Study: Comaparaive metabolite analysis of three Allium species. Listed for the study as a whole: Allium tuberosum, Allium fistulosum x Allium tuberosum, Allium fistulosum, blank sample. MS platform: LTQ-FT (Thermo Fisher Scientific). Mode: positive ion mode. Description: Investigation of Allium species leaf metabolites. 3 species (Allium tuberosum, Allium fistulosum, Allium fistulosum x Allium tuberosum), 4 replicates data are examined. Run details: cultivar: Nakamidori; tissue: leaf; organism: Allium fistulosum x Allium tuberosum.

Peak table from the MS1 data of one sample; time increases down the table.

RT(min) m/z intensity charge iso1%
48.20 465.122 1.4e4 - -
48.23 740.462 3.1e4 1 37
48.23 561.381 2.1e4 - -
48.23 1111.133 1.8e4 - -
48.23 705.212 1.7e4 - -
48.23 687.186 1.5e4 - -
48.25 758.548 2.2e4 - -
48.28 783.546 5.8e4 - -
48.28 1094.864 1.9e4 - -
48.30 1124.650 2.8e4 - -
48.30 628.186 2.0e4 - -
48.30 383.259 1.8e4 - -
48.30 602.442 1.5e4 - -
48.30 762.497 1.3e4 - -
48.32 469.355 5.3e4 1 36
48.32 810.888 2.1e4 - -
48.32 1159.757 2.0e4 - -
48.32 1102.671 1.6e4 - -
48.32 667.166 1.5e4 - -
48.35 924.277 1.5e4 - -
48.35 702.201 1.4e4 - -
48.37 643.213 2.5e4 - -
48.37 538.142 1.9e4 - -
48.37 575.108 1.5e4 - -
48.39 600.414 2.1e4 - -
48.42 465.135 1.5e4 - -
48.46 378.029 4.5e4 - -
48.49 463.126 6.3e4 - -
48.49 1391.796 1.5e4 - -
48.51 280.249 2.2e4 - -
48.51 537.160 1.8e4 - -
48.53 377.042 1.1e5 - -
48.53 539.148 4.5e4 - -
48.53 607.267 2.8e4 - -
48.53 810.438 2.7e4 - -
48.53 756.513 1.9e4 - -
48.53 311.995 1.7e4 - -
48.56 381.036 4.7e4 - -
48.56 651.414 4.1e4 1 40
48.56 812.426 1.7e4 - -
